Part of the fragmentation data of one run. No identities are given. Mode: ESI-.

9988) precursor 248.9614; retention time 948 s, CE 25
<pre>
112.985 : 100
</pre>

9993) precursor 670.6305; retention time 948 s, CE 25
<pre>
104.858 : 87
136.021 : 100
473.553 : 94
489.048 : 99
609.329 : 84
</pre>

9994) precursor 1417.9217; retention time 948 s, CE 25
<pre>
78.958 : 16
87.098 : 14
253.218 : 100
279.232 : 38
281.250 : 23
381.263 : 18
646.741 : 17
1417.911 : 44
</pre>

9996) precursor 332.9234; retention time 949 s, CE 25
<pre>
112.985 : 100
138.927 : 4
162.044 : 5
180.972 : 7
265.148 : 20
270.953 : 4
</pre>

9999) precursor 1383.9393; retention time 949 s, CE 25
<pre>
78.958 : 36
96.969 : 5
152.995 : 53
216.006 : 3
253.218 : 100
267.234 : 42
279.234 : 51
389.211 : 28
403.227 : 12
407.221 : 11
415.227 : 16
421.238 : 5
433.240 : 6
643.439 : 7
657.453 : 14
669.454 : 12
683.469 : 7
1383.936 : 16
</pre>

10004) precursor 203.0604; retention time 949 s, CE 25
<pre>
114.938 : 10
118.965 : 9
156.999 : 4
158.997 : 5
160.892 : 6
161.013 : 100
203.060 : 26
</pre>

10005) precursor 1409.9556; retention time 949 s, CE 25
<pre>
78.958 : 37
142.817 : 7
152.996 : 52
166.795 : 6
225.277 : 7
242.972 : 6
253.218 : 44
267.232 : 35
279.234 : 100
295.912 : 6
301.948 : 11
389.211 : 9
403.226 : 9
415.230 : 29
495.324 : 7
657.456 : 8
669.453 : 19
683.467 : 12
1043.983 : 8
1409.948 : 12
</pre>

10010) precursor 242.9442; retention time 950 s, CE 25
<pre>
146.961 : 27
174.956 : 100
</pre>

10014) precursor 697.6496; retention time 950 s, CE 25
<pre>
87.822 : 100
142.501 : 88
165.554 : 91
</pre>

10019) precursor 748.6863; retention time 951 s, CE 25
<pre>
112.985 : 100
562.787 : 32
672.260 : 33
688.551 : 53
702.694 : 36
</pre>

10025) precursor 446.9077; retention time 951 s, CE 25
<pre>
79.539 : 4
140.009 : 4
148.351 : 4
174.956 : 100
242.944 : 46
</pre>

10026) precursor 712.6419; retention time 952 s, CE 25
<pre>
190.861 : 67
225.836 : 82
237.967 : 73
304.916 : 100
318.266 : 73
</pre>

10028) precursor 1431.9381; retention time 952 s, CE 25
<pre>
78.958 : 14
120.104 : 13
152.996 : 38
222.991 : 15
238.243 : 15
253.219 : 65
267.235 : 43
279.233 : 100
702.214 : 16
1431.931 : 47
</pre>

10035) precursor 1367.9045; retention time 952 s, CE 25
<pre>
76.936 : 5
78.958 : 5
151.823 : 6
152.995 : 27
218.780 : 5
227.202 : 30
253.218 : 100
281.249 : 40
301.952 : 17
389.211 : 24
417.240 : 9
467.742 : 6
550.612 : 6
775.401 : 16
829.448 : 12
857.483 : 6
1367.909 : 46
</pre>

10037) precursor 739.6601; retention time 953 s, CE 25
<pre>
87.038 : 31
131.155 : 30
301.947 : 100
420.838 : 35
427.161 : 35
526.691 : 31
571.367 : 40
736.107 : 27
</pre>

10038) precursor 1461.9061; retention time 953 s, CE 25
<pre>
152.995 : 27
174.119 : 8
253.218 : 100
281.249 : 27
301.901 : 16
348.205 : 8
372.076 : 8
657.540 : 8
728.551 : 9
801.419 : 20
829.445 : 16
1393.914 : 55
</pre>

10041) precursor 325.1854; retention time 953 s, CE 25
<pre>
76.100 : 3
104.953 : 3
146.960 : 4
189.008 : 15
325.185 : 100
</pre>

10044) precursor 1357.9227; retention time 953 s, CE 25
<pre>
78.958 : 21
152.995 : 46
253.219 : 100
267.233 : 19
279.232 : 17
301.899 : 32
389.210 : 36
718.117 : 16
969.619 : 18
1275.365 : 19
</pre>

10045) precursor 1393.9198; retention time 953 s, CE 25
<pre>
78.958 : 5
152.995 : 18
253.218 : 100
281.250 : 25
389.212 : 22
801.410 : 15
829.445 : 14
1393.920 : 35
</pre>

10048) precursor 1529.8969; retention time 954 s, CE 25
<pre>
136.749 : 11
152.996 : 21
244.613 : 15
248.753 : 11
253.218 : 100
256.832 : 13
278.116 : 12
322.308 : 11
507.187 : 14
801.410 : 19
830.446 : 12
930.375 : 13
1097.344 : 13
1393.901 : 44
</pre>

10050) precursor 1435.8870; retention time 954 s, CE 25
<pre>
79.959 : 18
112.943 : 20
152.996 : 67
215.996 : 22
227.203 : 39
253.218 : 100
260.919 : 21
267.233 : 37
279.235 : 76
281.251 : 40
339.223 : 21
415.226 : 22
490.988 : 20
570.618 : 25
1367.899 : 63
</pre>

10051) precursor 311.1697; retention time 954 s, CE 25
<pre>
146.961 : 9
174.956 : 100
267.031 : 3
311.170 : 40
</pre>

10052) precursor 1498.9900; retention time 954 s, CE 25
<pre>
78.958 : 52
152.995 : 81
153.008 : 18
193.244 : 18
194.204 : 18
214.180 : 18
253.219 : 25
266.742 : 16
279.233 : 100
280.241 : 23
281.249 : 22
415.226 : 29
537.371 : 17
561.230 : 21
563.597 : 22
784.855 : 19
876.372 : 20
</pre>

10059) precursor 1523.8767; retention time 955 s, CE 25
<pre>
76.096 : 60
83.262 : 50
87.596 : 49
121.838 : 58
143.918 : 64
185.864 : 50
207.796 : 69
215.121 : 56
215.615 : 100
412.934 : 82
436.997 : 77
704.112 : 62
736.005 : 62
1390.984 : 70
</pre>

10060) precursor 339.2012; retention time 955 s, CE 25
<pre>
278.776 : 4
339.201 : 100
</pre>

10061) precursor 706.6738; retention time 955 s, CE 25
<pre>
79.937 : 43
191.972 : 41
301.954 : 81
706.680 : 100
</pre>

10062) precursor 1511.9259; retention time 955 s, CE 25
<pre>
84.874 : 29
85.124 : 30
100.401 : 32
123.299 : 30
143.216 : 28
152.995 : 28
214.916 : 72
253.219 : 100
301.949 : 31
</pre>

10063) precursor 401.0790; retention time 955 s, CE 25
<pre>
111.002 : 17
112.985 : 43
185.207 : 17
228.272 : 19
313.099 : 46
331.110 : 100
357.090 : 55
365.650 : 21
</pre>

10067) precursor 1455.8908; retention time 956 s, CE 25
<pre>
88.108 : 20
253.219 : 56
288.920 : 40
344.948 : 60
418.987 : 27
436.994 : 100
525.138 : 20
749.357 : 22
863.387 : 68
891.412 : 43
1257.214 : 21
1455.895 : 42
</pre>

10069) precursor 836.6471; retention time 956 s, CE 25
<pre>
115.920 : 100
158.975 : 78
262.731 : 13
280.299 : 11
285.166 : 14
354.882 : 13
</pre>

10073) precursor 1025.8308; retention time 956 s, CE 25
<pre>
88.863 : 22
168.043 : 38
295.265 : 39
440.413 : 19
669.542 : 55
683.554 : 22
965.802 : 100
</pre>

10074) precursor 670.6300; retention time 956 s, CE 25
<pre>
90.624 : 87
141.519 : 87
228.642 : 100
302.729 : 99
447.173 : 99
</pre>

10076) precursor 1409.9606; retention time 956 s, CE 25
<pre>
78.958 : 33
96.969 : 9
152.995 : 65
176.876 : 5
194.173 : 6
199.881 : 6
216.802 : 8
253.218 : 100
267.235 : 31
277.218 : 6
279.234 : 48
281.249 : 28
389.211 : 25
403.228 : 10
407.223 : 9
415.227 : 19
433.238 : 7
657.452 : 11
669.453 : 9
683.479 : 8
695.475 : 10
765.813 : 6
</pre>

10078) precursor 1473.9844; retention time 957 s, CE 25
<pre>
78.958 : 70
100.853 : 17
152.995 : 100
253.218 : 63
279.233 : 100
281.249 : 53
305.246 : 26
389.211 : 28
415.232 : 26
743.429 : 17
791.461 : 16
</pre>

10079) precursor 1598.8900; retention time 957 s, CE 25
<pre>
196.772 : 66
215.148 : 82
234.462 : 68
253.219 : 88
603.585 : 72
1346.053 : 71
1394.909 : 100
</pre>

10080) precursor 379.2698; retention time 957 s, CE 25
<pre>
120.949 : 5
135.864 : 5
152.920 : 5
174.956 : 100
216.231 : 6
240.041 : 6
242.944 : 21
311.168 : 13
342.671 : 6
</pre>

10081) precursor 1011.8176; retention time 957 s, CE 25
<pre>
166.065 : 36
235.758 : 43
248.095 : 30
262.747 : 36
281.126 : 33
301.948 : 100
588.118 : 38
951.793 : 64
</pre>

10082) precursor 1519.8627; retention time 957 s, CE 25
<pre>
75.174 : 42
102.511 : 42
114.404 : 42
142.805 : 47
183.176 : 41
228.269 : 50
246.267 : 43
253.217 : 100
272.843 : 45
279.236 : 57
301.898 : 97
478.839 : 52
930.058 : 55
</pre>

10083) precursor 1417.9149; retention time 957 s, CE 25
<pre>
84.999 : 41
94.961 : 35
105.908 : 44
192.812 : 40
197.767 : 41
301.899 : 100
711.156 : 43
803.470 : 43
949.138 : 44
</pre>

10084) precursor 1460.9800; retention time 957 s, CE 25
<pre>
78.958 : 33
94.905 : 20
116.922 : 22
152.995 : 42
215.015 : 44
253.217 : 100
267.232 : 23
281.249 : 67
315.162 : 19
321.890 : 18
389.209 : 20
393.097 : 21
829.449 : 28
1044.331 : 23
1102.163 : 27
</pre>

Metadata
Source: Homo sapiens
Instrument: ABI Sciex 6600 TripleTOF
Preparation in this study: Cells washed with PBS, extracted with cold methanol/acetonitrile (1:1), dried, redissolved in acetonitrile/water; HILIC (BEH Amide) with ammonium acetate/hydroxide and acetonitrile gradient; AB Sciex 6600 TripleTOF, positive and negative modes.
Genotype: circLARP2 knockout
Strain: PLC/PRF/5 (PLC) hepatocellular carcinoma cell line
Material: Cultured cells
This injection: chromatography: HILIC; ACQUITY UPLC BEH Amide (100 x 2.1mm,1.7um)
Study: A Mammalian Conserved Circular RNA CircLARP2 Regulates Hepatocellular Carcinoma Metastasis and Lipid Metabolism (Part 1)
